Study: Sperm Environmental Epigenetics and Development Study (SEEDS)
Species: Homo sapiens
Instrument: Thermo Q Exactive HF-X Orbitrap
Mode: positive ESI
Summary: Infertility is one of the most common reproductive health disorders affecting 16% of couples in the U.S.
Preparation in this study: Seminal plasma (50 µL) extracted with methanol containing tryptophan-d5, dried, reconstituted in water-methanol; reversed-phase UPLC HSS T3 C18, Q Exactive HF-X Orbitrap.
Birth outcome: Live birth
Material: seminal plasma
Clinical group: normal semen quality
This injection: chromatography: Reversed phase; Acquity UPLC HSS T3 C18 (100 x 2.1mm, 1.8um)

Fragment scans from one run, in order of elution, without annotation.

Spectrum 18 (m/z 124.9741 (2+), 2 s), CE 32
mz: [69.033,79.054,82.065,84.043,88.932,88.952,89.939,92.901,93.013,97.008,97.028,97.040,97.064,97.077,107.061,107.951,108.045,111.024,115.969,124.974,128.987,133.980]
intensity: [0.172,0.226,0.292,0.162,0.148,0.297,0.233,0.229,0.258,0.241,0.606,0.226,0.207,0.200,0.170,0.214,0.332,1.000,0.180,0.990,0.142,0.475]

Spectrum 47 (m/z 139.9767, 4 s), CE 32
mz: [72.928,74.096,82.064,94.065,96.078,112.038,112.076,114.089,116.966,122.061,129.986,130.982]
intensity: [0.020,1.000,0.029,0.051,0.238,0.038,0.043,0.165,0.046,0.036,0.034,0.089]

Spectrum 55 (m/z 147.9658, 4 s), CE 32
mz: [51.969,53.939,69.934,70.942,84.960,102.092,103.940,106.992,111.023,119.961,120.057,121.029,121.950,125.003,129.946,130.029,130.086]
intensity: [0.091,0.260,0.217,0.138,0.319,0.197,1.000,0.151,0.223,0.092,0.139,0.178,0.350,0.182,0.136,0.314,0.192]

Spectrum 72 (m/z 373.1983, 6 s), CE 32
mz: [89.312,373.198]
intensity: [0.052,1.000]

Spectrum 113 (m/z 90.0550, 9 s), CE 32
mz: [70.065,71.930,72.081,72.937]
intensity: [0.045,0.037,1.000,0.293]

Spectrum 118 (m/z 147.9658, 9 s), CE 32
mz: [53.939,69.934,70.942,84.959,90.948,102.091,103.939,111.023,121.029,121.951,129.948,130.029,130.087,133.942]
intensity: [0.392,0.127,0.153,0.392,0.111,0.250,1.000,0.264,0.146,0.303,0.243,0.378,0.174,0.137]

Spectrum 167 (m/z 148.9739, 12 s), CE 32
mz: [55.935,65.039,71.929,72.937,78.997,84.960,90.948,93.013,93.033,97.008,102.970,105.935,106.992,111.023,121.008,121.028,121.064,123.945,125.003,139.018]
intensity: [0.390,0.098,0.140,0.135,0.141,0.716,0.121,0.116,0.055,0.101,0.050,1.000,0.462,0.648,0.152,0.896,0.166,0.288,0.361,0.159]

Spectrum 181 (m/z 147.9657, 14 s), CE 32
mz: [53.939,62.901,69.935,70.942,84.959,88.952,102.092,103.939,111.023,120.056,121.027,121.950,129.948,130.029,133.941]
intensity: [0.272,0.082,0.165,0.127,0.384,0.108,0.175,1.000,0.256,0.182,0.211,0.386,0.142,0.380,0.133]

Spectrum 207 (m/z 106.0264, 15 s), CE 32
mz: [55.935,60.045,69.934,69.984,71.929,72.937,73.937,73.945,75.945,78.997,79.054,87.945,87.994,88.040,88.932,88.953,90.948,97.008]
intensity: [1.000,0.080,0.036,0.024,0.020,0.034,0.027,0.112,0.022,0.068,0.046,0.036,0.035,0.021,0.054,0.163,0.022,0.136]

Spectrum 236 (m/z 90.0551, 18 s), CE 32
mz: [70.065,71.930,72.081,72.937]
intensity: [0.047,0.047,1.000,0.298]

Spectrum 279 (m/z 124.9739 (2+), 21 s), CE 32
mz: [69.033,79.054,80.049,82.065,84.044,88.932,88.952,89.940,92.900,93.013,97.008,97.027,97.040,97.077,107.085,107.950,108.045,111.024,115.967,124.974,128.987,133.979]
intensity: [0.164,0.237,0.180,0.266,0.186,0.173,0.421,0.389,0.231,0.167,0.327,0.499,0.295,0.230,0.163,0.135,0.277,1.000,0.146,0.802,0.137,0.327]

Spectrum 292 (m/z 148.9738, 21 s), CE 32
mz: [55.935,63.002,65.038,71.929,72.937,78.997,84.960,90.948,93.013,97.007,102.969,105.935,106.992,111.023,118.941,121.008,121.028,121.064,123.946,125.003,139.018]
intensity: [0.300,0.060,0.130,0.109,0.177,0.120,0.680,0.078,0.195,0.183,0.075,1.000,0.531,0.688,0.049,0.149,0.890,0.201,0.239,0.324,0.124]

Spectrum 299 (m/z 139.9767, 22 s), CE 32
mz: [74.096,94.065,96.078,96.963,112.075,114.089,115.970,116.966,122.059,129.986,130.982]
intensity: [1.000,0.043,0.186,0.021,0.021,0.134,0.020,0.043,0.039,0.024,0.088]

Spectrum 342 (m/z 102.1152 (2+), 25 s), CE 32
mz: [57.058,58.065,70.065,71.073,71.575,72.081,84.081,84.960,85.089,85.591,112.112,113.116,129.139]
intensity: [0.223,0.354,0.037,1.000,0.080,0.482,0.173,0.027,0.444,0.043,0.385,0.024,0.061]

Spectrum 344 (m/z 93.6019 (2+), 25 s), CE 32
mz: [55.054,56.050,57.058,58.065,70.065,71.073,71.575,72.081,84.081,85.089,112.112,113.116]
intensity: [0.032,0.021,0.419,0.180,0.084,1.000,0.086,0.288,0.164,0.141,0.431,0.027]

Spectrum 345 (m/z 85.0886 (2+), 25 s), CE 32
mz: [55.055,56.050,57.058,57.559,58.065,70.065,71.073,71.575,71.952,72.081,83.085,85.089,98.096,112.112]
intensity: [0.125,0.134,0.646,0.040,0.073,0.439,1.000,0.071,0.038,0.043,0.021,0.074,0.025,0.479]

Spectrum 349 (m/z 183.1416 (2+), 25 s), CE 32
mz: [58.066,61.029,69.033,70.065,72.081,84.081,85.028,86.060,97.029,98.096,103.123,112.112,120.608,126.607,129.139,132.608,147.612,155.154,156.619,158.082,176.091,213.208]
intensity: [0.359,0.174,0.270,0.136,0.203,0.458,0.149,0.147,0.271,0.640,0.264,1.000,0.113,0.488,0.648,0.126,0.174,0.122,0.170,0.223,0.117,0.104]

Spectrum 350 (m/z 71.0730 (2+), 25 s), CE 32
mz: [55.055,56.050,57.058,57.560,58.065,66.275,67.054,68.050,71.074,82.065,83.086,84.081,85.084,98.096,112.112]
intensity: [1.000,0.574,0.831,0.044,0.239,0.024,0.139,0.096,0.232,0.166,0.070,0.865,0.045,0.045,0.379]

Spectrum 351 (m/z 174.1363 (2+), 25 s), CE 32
mz: [58.065,61.029,69.034,70.066,72.081,84.081,85.029,86.060,97.029,98.084,98.096,103.123,112.112,120.608,126.607,129.139,132.608,147.613,155.155,156.618,158.082,176.092]
intensity: [0.397,0.118,0.237,0.115,0.227,0.436,0.091,0.182,0.217,0.099,0.581,0.191,1.000,0.110,0.169,0.500,0.097,0.119,0.107,0.109,0.173,0.160]

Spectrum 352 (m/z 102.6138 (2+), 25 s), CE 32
mz: [57.058,57.559,58.065,70.065,71.073,71.575,72.081,73.084,84.081,84.960,85.089,85.590,112.112,113.115,129.138]
intensity: [0.233,0.021,0.357,0.037,1.000,0.103,0.501,0.026,0.205,0.053,0.423,0.042,0.376,0.036,0.056]

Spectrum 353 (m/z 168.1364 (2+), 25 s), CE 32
mz: [55.935,58.065,69.034,71.929,72.081,72.937,84.081,89.940,90.948,98.096,103.123,105.935,112.112,117.935,118.610,123.945,128.072,129.139,131.950,135.945,146.081,149.961]
intensity: [0.097,0.100,0.074,0.135,0.055,0.125,0.099,0.133,0.073,0.192,0.055,1.000,0.245,0.246,0.052,0.152,0.053,0.099,0.126,0.076,0.113,0.717]

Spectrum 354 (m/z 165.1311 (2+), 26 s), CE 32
mz: [56.942,58.065,72.081,72.937,74.953,84.081,88.932,88.969,90.948,98.097,100.932,104.963,105.935,112.112,118.943,129.138,132.958,136.953,146.938,150.968,156.618,158.081]
intensity: [0.102,0.194,0.117,0.225,0.433,0.281,0.143,0.143,0.484,0.363,0.110,0.407,0.121,0.647,1.000,0.111,0.171,0.372,0.127,0.127,0.109,0.163]

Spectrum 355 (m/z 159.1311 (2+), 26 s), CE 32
mz: [58.065,70.029,72.081,80.945,84.081,86.060,98.096,98.956,112.112,112.971,116.966,126.986,128.070,129.139,130.982,131.953,141.001,144.998,145.969,146.081,156.998,175.009]
intensity: [0.150,0.095,0.099,0.227,0.156,0.081,0.244,0.155,0.329,0.188,0.444,0.071,0.070,0.173,1.000,0.084,0.104,0.628,0.120,0.120,0.250,0.068]

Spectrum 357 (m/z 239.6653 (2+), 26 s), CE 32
mz: [82.065,84.081,85.077,96.081,98.097,100.076,110.071,111.092,112.076,112.112,114.092,118.086,126.092,129.139,139.123,142.087,156.151,157.134,160.097,163.109,225.045,322.197]
intensity: [0.167,1.000,0.258,0.180,0.355,0.209,0.440,0.138,0.421,0.416,0.186,0.140,0.287,0.243,0.917,0.291,0.310,0.752,0.909,0.281,0.229,0.212]

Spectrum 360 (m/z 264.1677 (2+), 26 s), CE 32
mz: [69.034,84.081,97.028,98.084,98.096,99.044,110.072,112.112,127.039,129.102,129.139,158.081,176.092,186.135,195.087,204.134,221.149,226.142,237.152,246.157,254.657,255.163]
intensity: [0.161,0.789,0.085,0.100,0.513,0.101,1.000,0.183,0.098,0.443,0.165,0.310,0.622,0.280,0.178,0.111,0.106,0.223,0.085,0.261,0.089,0.222]

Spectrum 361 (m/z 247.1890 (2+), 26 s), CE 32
mz: [58.066,72.081,84.081,86.097,97.029,98.097,110.072,112.112,127.123,128.071,129.139,129.159,130.050,130.086,147.113,153.139,176.092,203.224,213.124,225.124,227.179,227.226]
intensity: [0.109,0.069,1.000,0.063,0.063,0.172,0.102,0.736,0.075,0.234,0.998,0.067,0.103,0.490,0.377,0.087,0.183,0.321,0.088,0.133,0.083,0.072]

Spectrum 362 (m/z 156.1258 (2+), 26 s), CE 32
mz: [58.065,69.034,72.081,84.081,85.076,98.097,98.594,110.073,110.097,112.076,112.112,118.105,124.592,126.116,128.069,128.987,129.139,133.597,133.616,138.607,147.612,183.114]
intensity: [0.371,0.295,0.280,0.804,0.196,0.385,0.146,0.409,0.135,0.116,1.000,0.145,0.123,0.162,0.156,0.140,0.145,0.114,0.141,0.155,0.392,0.118]

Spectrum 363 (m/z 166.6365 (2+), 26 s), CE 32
mz: [58.065,72.081,84.044,84.081,84.960,85.089,86.060,93.602,98.060,98.097,110.097,112.112,115.123,124.077,126.607,129.139,130.050,149.610,150.111,158.123,184.182,187.108]
intensity: [0.348,0.200,0.687,0.471,0.115,0.464,0.806,0.137,0.204,0.176,0.223,0.935,0.202,0.138,0.139,0.627,0.311,1.000,0.138,0.109,0.109,0.206]

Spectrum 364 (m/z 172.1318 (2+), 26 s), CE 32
mz: [58.065,61.040,72.081,80.945,84.081,85.076,98.096,103.123,112.099,112.113,116.966,120.613,125.089,126.067,129.139,130.983,133.603,144.998,156.149,159.013,159.984,223.192]
intensity: [0.344,0.961,0.399,0.308,0.436,0.328,1.000,0.494,0.371,0.750,0.274,0.247,0.300,0.327,0.319,0.187,0.564,0.186,0.260,0.544,0.213,0.192]

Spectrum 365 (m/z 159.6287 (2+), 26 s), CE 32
mz: [58.065,70.029,72.081,74.024,80.945,84.081,85.089,98.096,98.956,100.075,112.076,112.112,112.972,116.966,129.139,130.982,141.001,144.997,146.081,156.997,186.197,203.224]
intensity: [0.239,0.903,0.239,0.214,0.274,0.268,0.125,0.251,0.164,0.115,0.089,0.980,0.220,0.233,1.000,0.710,0.139,0.400,0.117,0.207,0.103,0.265]

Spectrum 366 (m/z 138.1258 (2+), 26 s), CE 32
mz: [58.065,70.065,71.074,72.081,82.065,84.081,85.089,91.940,92.948,95.049,95.086,96.044,98.096,103.122,106.610,110.059,112.112,121.028,121.102,129.139,130.086,155.154]
intensity: [0.938,0.091,0.212,0.463,0.077,0.536,0.378,0.132,0.076,0.222,0.104,0.176,0.839,0.088,0.150,0.153,1.000,0.283,0.078,0.114,0.171,0.176]

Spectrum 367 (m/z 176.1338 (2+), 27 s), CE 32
mz: [58.065,69.034,72.081,74.060,84.081,85.028,85.088,98.097,103.039,110.072,112.112,116.071,129.103,129.138,144.618,147.956,158.081,158.615,167.621,186.197,195.087,203.225]
intensity: [0.429,0.317,0.220,0.330,0.889,0.136,0.148,0.333,0.287,0.443,1.000,0.136,0.196,0.497,0.205,0.156,0.166,0.264,0.333,0.183,0.176,0.151]

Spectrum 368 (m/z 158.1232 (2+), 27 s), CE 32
mz: [58.065,70.065,71.073,72.081,80.945,84.044,84.081,85.029,85.089,86.060,89.107,98.097,110.096,112.112,116.966,120.073,129.986,130.050,130.982,144.998,149.610,187.108]
intensity: [0.439,0.355,0.320,0.648,0.144,0.140,0.833,0.173,0.537,0.267,0.583,0.265,0.175,1.000,0.272,0.159,0.152,0.150,0.633,0.359,0.601,0.347]

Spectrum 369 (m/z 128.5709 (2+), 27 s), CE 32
mz: [58.065,72.081,84.081,112.112]
intensity: [0.070,0.172,0.166,1.000]

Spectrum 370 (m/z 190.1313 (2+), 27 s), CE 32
mz: [58.066,72.081,81.034,84.081,86.097,97.028,98.097,103.123,112.112,115.123,127.123,129.140,144.066,155.154,161.980,162.969,163.609,172.061,172.120,172.182,172.613,175.963]
intensity: [0.302,0.236,0.176,0.582,0.160,0.177,1.000,0.487,0.782,0.118,0.137,0.399,0.182,0.151,0.103,0.112,0.180,0.933,0.138,0.185,0.169,0.150]

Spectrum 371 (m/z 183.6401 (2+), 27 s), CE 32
mz: [58.065,61.028,69.034,70.066,72.080,84.081,85.029,85.088,86.060,97.028,98.097,103.123,112.112,115.123,126.607,129.139,147.612,155.155,156.619,158.081,176.092,213.209]
intensity: [0.361,0.185,0.276,0.110,0.172,0.478,0.122,0.127,0.173,0.271,0.647,0.273,1.000,0.105,0.419,0.624,0.173,0.139,0.182,0.286,0.148,0.101]

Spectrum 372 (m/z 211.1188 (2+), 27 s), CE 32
mz: [83.061,84.081,85.065,85.085,86.097,110.072,112.112,124.070,129.102,129.137,130.086,138.067,147.114,155.093,156.076,202.110,202.609,229.001,247.131,258.098,275.125,293.138]
intensity: [0.056,0.900,0.071,0.047,0.046,1.000,0.094,0.114,0.281,0.090,0.107,0.066,0.047,0.054,0.160,0.286,0.078,0.132,0.090,0.174,0.350,0.063]

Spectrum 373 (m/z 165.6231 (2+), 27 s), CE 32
mz: [58.065,70.065,72.081,72.937,74.953,84.044,84.081,85.089,86.060,90.948,98.097,104.963,110.096,112.112,118.943,120.081,126.607,129.139,132.958,136.953,149.610,158.081]
intensity: [0.316,0.094,0.176,0.120,0.198,0.169,0.479,0.163,0.204,0.248,0.455,0.217,0.122,1.000,0.494,0.104,0.106,0.306,0.095,0.199,0.196,0.174]

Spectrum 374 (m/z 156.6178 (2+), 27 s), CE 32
mz: [58.065,69.034,70.066,71.073,72.081,84.081,85.076,97.028,98.097,110.072,110.096,112.112,113.115,126.091,128.987,129.103,129.138,130.086,139.126,143.002,147.612,195.089]
intensity: [0.258,0.251,0.110,0.121,0.263,0.972,0.131,0.099,0.347,0.517,0.100,1.000,0.107,0.116,0.174,0.125,0.151,0.100,0.115,0.116,0.277,0.106]

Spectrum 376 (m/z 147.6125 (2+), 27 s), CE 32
mz: [56.943,58.065,59.069,69.034,72.081,73.084,74.953,75.092,76.095,84.081,85.085,90.948,103.939,112.112,113.116,114.120,118.942,130.087,130.142]
intensity: [0.022,0.079,0.031,0.023,0.931,1.000,0.045,0.073,0.059,0.087,0.039,0.027,0.028,0.140,0.638,0.021,0.047,0.026,0.349]

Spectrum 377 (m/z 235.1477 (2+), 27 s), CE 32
mz: [84.081,85.065,110.071,112.113,129.102,129.138,130.086,138.064,147.114,156.077,167.093,186.121,195.088,212.114,217.628,226.143,226.635,288.144,323.186,332.225,341.193,424.999]
intensity: [0.666,0.049,1.000,0.038,0.577,0.042,0.121,0.039,0.095,0.047,0.068,0.138,0.283,0.050,0.042,0.236,0.172,0.049,0.055,0.049,0.122,0.040]

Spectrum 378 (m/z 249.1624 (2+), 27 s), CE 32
mz: [60.045,73.028,84.081,85.065,98.096,106.050,110.071,112.112,129.103,129.138,130.106,166.098,174.900,195.087,216.134,237.126,239.114,242.798,243.133,291.671,320.185,329.187]
intensity: [0.374,0.126,0.740,0.067,0.116,0.118,1.000,0.090,0.659,0.096,0.057,0.121,0.073,0.085,0.138,0.062,0.113,0.075,0.080,0.058,0.102,0.135]

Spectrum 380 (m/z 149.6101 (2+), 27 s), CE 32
mz: [55.935,58.065,71.073,71.929,72.937,84.081,84.960,85.028,85.088,89.940,90.947,98.096,105.935,112.112,117.934,118.942,121.028,123.946,129.138,140.558,149.610,169.035]
intensity: [0.255,0.069,0.142,0.157,0.177,0.134,0.084,0.064,0.150,0.071,0.058,0.067,1.000,0.273,0.065,0.051,0.199,0.176,0.055,0.037,0.042,0.059]

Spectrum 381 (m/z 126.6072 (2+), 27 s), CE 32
mz: [58.065,70.065,71.073,77.055,80.049,80.931,81.033,82.947,84.044,84.081,96.044,97.070,98.060,98.096,98.942,99.044,108.044,109.028,110.097,112.112,113.019,130.982]
intensity: [0.162,0.224,0.071,0.072,0.116,0.108,0.074,0.159,0.254,1.000,0.068,0.074,0.079,0.136,0.187,0.066,0.251,0.138,0.091,0.136,0.103,0.114]

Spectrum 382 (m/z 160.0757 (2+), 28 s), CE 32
mz: [58.065,70.029,72.081,74.024,84.081,84.959,85.089,98.096,98.960,100.075,102.948,112.076,112.112,113.116,129.139,130.142,131.982,142.087,160.073,177.957,186.197,203.223]
intensity: [0.199,0.917,0.269,0.218,0.254,0.138,0.114,0.116,0.326,0.125,0.098,0.192,0.917,0.116,1.000,0.118,0.078,0.148,0.335,0.096,0.092,0.279]

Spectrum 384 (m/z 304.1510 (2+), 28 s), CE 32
mz: [84.045,84.081,102.055,110.071,112.112,129.103,129.137,148.060,152.580,167.092,178.062,195.088,230.187,230.624,231.129,239.630,258.145,276.155,295.144,295.642,304.153,314.135]
intensity: [0.081,0.460,0.142,1.000,0.073,0.365,0.136,0.174,0.098,0.146,0.080,0.397,0.066,0.384,0.116,0.121,0.199,0.368,0.086,0.075,0.886,0.282]

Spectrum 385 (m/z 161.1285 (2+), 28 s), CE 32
mz: [56.965,58.065,72.081,84.081,84.944,84.960,85.089,98.097,98.959,99.961,100.939,102.969,112.112,112.939,115.007,128.934,129.139,133.015,142.949,143.610,146.943,147.957]
intensity: [0.038,0.058,0.074,0.057,0.135,0.297,0.043,0.049,1.000,0.071,0.096,0.031,0.114,0.029,0.028,0.089,0.039,0.060,0.152,0.102,0.034,0.033]

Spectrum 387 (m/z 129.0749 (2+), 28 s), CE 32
mz: [58.065,72.081,84.081,112.112]
intensity: [0.071,0.171,0.154,1.000]

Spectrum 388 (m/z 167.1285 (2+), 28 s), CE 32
mz: [58.065,72.081,84.044,84.081,84.960,85.089,86.060,92.594,93.602,98.061,98.096,105.935,110.097,112.112,115.123,129.139,130.050,149.610,149.962,150.111,158.615,187.107]
intensity: [0.433,0.215,0.716,0.482,0.814,0.431,0.765,0.116,0.147,0.250,0.214,0.170,0.247,1.000,0.179,0.684,0.286,0.960,0.112,0.163,0.251,0.192]

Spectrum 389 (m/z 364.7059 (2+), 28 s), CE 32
mz: [84.081,98.096,110.071,112.112,127.123,129.105,129.139,153.139,156.077,201.123,227.174,227.223,239.223,255.169,257.231,273.182,291.191,293.232,311.244,329.255,347.264,364.707]
intensity: [0.568,0.055,0.040,0.679,0.222,0.201,1.000,0.106,0.078,0.095,0.029,0.460,0.281,0.052,0.066,0.038,0.074,0.140,0.100,0.435,0.225,0.131]

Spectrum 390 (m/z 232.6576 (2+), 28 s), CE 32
mz: [82.065,84.081,84.960,100.076,112.076,118.086,125.108,126.091,142.086,143.118,158.927,160.097,163.107,176.934,186.924,194.943,200.973,204.932,214.917,218.984,250.937,322.194]
intensity: [0.169,0.258,0.230,0.143,0.188,0.104,0.151,0.278,0.142,0.386,0.401,0.579,0.195,0.349,0.233,0.139,0.335,0.243,0.273,1.000,0.295,0.109]

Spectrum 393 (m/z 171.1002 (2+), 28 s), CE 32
mz: [67.054,72.045,84.081,85.084,88.953,89.071,100.076,110.071,111.075,112.113,122.072,129.102,139.585,142.590,150.067,156.077,157.017,162.587,167.093,178.061,195.088,213.098]
intensity: [0.031,0.029,1.000,0.039,0.036,0.068,0.110,0.566,0.037,0.031,0.060,0.050,0.060,0.041,0.032,0.285,0.030,0.058,0.138,0.067,0.213,0.261]

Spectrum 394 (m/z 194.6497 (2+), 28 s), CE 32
mz: [58.065,84.044,84.081,84.960,98.096,110.072,112.112,124.075,125.100,126.055,129.103,129.138,130.933,132.608,134.106,134.606,148.944,148.975,167.092,171.011,176.937,186.136]
intensity: [0.142,0.161,1.000,0.639,0.168,0.127,0.603,0.134,0.247,0.160,0.144,0.288,0.211,0.135,0.670,0.218,0.166,0.132,0.112,0.184,0.142,0.207]

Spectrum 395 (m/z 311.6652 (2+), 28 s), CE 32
mz: [84.081,127.123,191.052,236.110,265.136,266.139,283.147]
intensity: [0.080,0.074,0.062,0.024,1.000,0.128,0.032]

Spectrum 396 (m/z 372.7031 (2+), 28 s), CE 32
mz: [57.577,77.704,84.960,92.902,110.071,129.102,129.139,204.163,216.950,232.928,234.960,344.838,354.932,363.694,372.703]
intensity: [0.186,0.177,0.234,0.193,1.000,0.400,0.260,0.205,0.789,0.241,0.353,0.260,0.306,0.318,0.752]

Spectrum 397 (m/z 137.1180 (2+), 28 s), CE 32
mz: [58.066,70.065,71.074,72.081,74.953,81.070,84.081,85.089,90.948,91.055,95.086,98.097,100.932,101.009,109.065,112.112,114.589,118.943,119.020,119.050,128.605,130.086]
intensity: [0.552,0.179,0.206,0.582,0.362,0.351,1.000,0.322,0.393,0.322,0.498,0.370,0.200,0.195,0.243,0.959,0.476,0.591,0.208,0.252,0.667,0.184]

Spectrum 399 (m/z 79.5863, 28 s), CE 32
mz: [55.055,56.050,57.058,57.559,58.065,67.054,70.065,71.073,72.081]
intensity: [0.166,0.143,1.000,0.058,0.286,0.023,0.341,0.104,0.206]

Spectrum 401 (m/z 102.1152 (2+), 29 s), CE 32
mz: [57.058,58.065,70.065,71.073,71.575,72.081,73.084,84.081,84.960,85.089,85.590,112.112,113.116,129.139]
intensity: [0.256,0.375,0.032,1.000,0.069,0.483,0.020,0.208,0.063,0.394,0.047,0.382,0.031,0.054]

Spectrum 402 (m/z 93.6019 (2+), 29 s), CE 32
mz: [55.054,56.050,57.058,57.559,58.065,70.065,71.073,71.575,72.081,84.081,85.089,112.112,113.115]
intensity: [0.020,0.020,0.454,0.024,0.179,0.088,1.000,0.083,0.324,0.188,0.126,0.436,0.025]

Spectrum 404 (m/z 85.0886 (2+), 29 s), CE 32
mz: [55.055,56.050,56.965,57.058,57.559,58.066,70.065,71.073,71.575,71.952,72.081,83.086,85.087,95.085,98.097,112.112]
intensity: [0.127,0.175,0.050,0.626,0.028,0.089,0.497,1.000,0.062,0.156,0.066,0.025,0.035,0.020,0.022,0.480]
